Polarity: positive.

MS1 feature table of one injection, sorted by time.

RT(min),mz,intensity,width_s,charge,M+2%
13.21,108.966,9.9e0,7,-,-
13.21,124.961,7.1e0,21,-,-
13.23,252.855,1.6e1,12,-,-
13.23,281.047,1.2e1,10,-,-
13.25,149.933,3.0e1,12,-,-
13.25,147.930,1.7e1,7,-,-
13.25,133.928,1.5e1,11,-,-
13.26,283.260,1.4e1,11,-,-
13.26,502.372,1.0e1,13,-,-
13.26,106.905,9.1e0,26,-,-
13.28,119.958,1.7e1,23,-,-
13.28,746.553,1.1e1,16,-,-
13.28,102.090,9.1e0,9,-,-
13.28,174.955,6.7e0,9,-,-
13.28,659.512,6.4e0,8,-,-
13.30,118.962,7.1e0,9,-,-
13.30,715.175,5.8e0,7,-,-
13.31,158.961,2.2e1,16,-,-
13.31,284.903,2.0e1,6,-,-
13.31,223.985,1.3e1,8,-,-
13.33,153.124,1.2e1,18,-,-
13.33,102.130,1.0e1,9,-,-
13.33,159.968,1.0e1,9,-,-
13.35,184.921,1.3e1,7,-,-
13.37,149.020,1.6e1,8,-,-
13.37,100.131,1.2e1,7,-,-
13.38,116.965,1.2e1,10,-,-
13.40,245.880,2.9e1,33,-,-
13.40,487.295,1.5e1,8,-,-
13.40,244.885,1.4e1,17,-,-
13.40,716.552,5.1e0,14,-,-
13.42,185.920,1.2e1,8,-,-
13.43,103.963,1.7e1,10,-,-
13.45,139.985,3.8e1,10,-,-
13.45,241.882,2.6e1,30,-,-
13.47,141.956,3.6e1,7,-,-
13.47,154.966,1.3e1,14,-,-
13.47,161.965,7.1e0,8,-,-
13.47,189.924,7.1e0,10,-,-
13.47,101.102,6.1e0,8,-,-
13.48,111.117,1.1e1,9,-,-
13.48,100.823,6.7e0,9,-,-
13.50,223.987,2.5e1,5,-,-
13.50,284.906,1.5e1,7,-,-
13.50,747.569,9.2e0,5,-,-
13.50,110.978,6.1e0,7,-,-
13.52,282.281,1.8e1,10,-,-
13.52,252.858,1.4e1,8,-,-
13.52,100.757,1.1e1,6,-,-
13.52,103.959,9.7e0,5,-,-
13.52,112.965,9.1e0,12,-,-
13.54,241.886,2.4e1,9,-,-
13.54,170.094,7.1e0,9,-,-
13.55,790.576,2.1e1,12,-,-
13.55,487.284,1.5e1,7,-,-
13.55,100.092,1.0e1,16,-,-
13.55,185.983,9.1e0,6,-,-
13.55,183.926,9.1e0,9,-,-
13.59,927.239,1.0e1,19,-,-
13.60,187.923,1.9e1,11,-,-
13.60,283.266,1.9e1,8,-,-
13.60,154.968,1.5e1,14,-,-
13.60,256.905,1.0e1,9,-,-
13.60,440.356,7.1e0,14,-,-
13.62,297.084,1.5e1,11,-,-
13.64,685.520,9.5e0,7,-,-
13.64,716.551,9.1e0,11,-,-
13.65,186.977,3.5e1,7,-,-
13.65,137.965,1.9e1,26,-,-
13.65,250.860,1.7e1,9,-,-
13.65,482.412,1.6e1,11,-,-
13.67,746.560,2.5e1,8,-,-
13.67,282.275,2.4e1,9,-,-
13.67,135.972,2.0e1,9,-,-
13.67,149.025,1.3e1,7,-,-
13.67,172.985,1.1e1,14,-,-
13.69,171.147,1.0e1,7,-,-
13.69,102.008,8.8e0,13,-,-
13.71,141.957,3.8e1,5,-,-
13.71,600.458,1.4e1,11,-,-
13.71,377.318,8.3e0,7,-,-
13.71,509.386,8.1e0,9,-,-
13.72,356.383,1.2e1,8,-,-
13.72,100.451,5.7e0,9,-,-
13.74,100.958,2.5e1,21,-,-
13.74,158.963,1.6e1,11,-,-
13.74,102.507,1.5e1,51,-,-
13.74,835.606,1.3e1,4,-,-
13.74,118.963,1.2e1,7,-,-
13.76,336.322,1.6e1,8,-,-
13.76,153.128,1.6e1,16,-,-
13.76,103.958,1.5e1,10,-,-
13.76,100.085,8.1e0,9,-,-
13.79,135.970,2.3e1,17,-,-
13.79,291.885,2.1e1,20,-,-
13.79,144.980,1.7e1,7,-,-
13.79,179.072,1.0e1,6,-,-
13.79,487.288,8.1e0,9,-,-
13.79,100.347,7.1e0,15,-,-
13.81,313.903,1.3e1,14,-,-
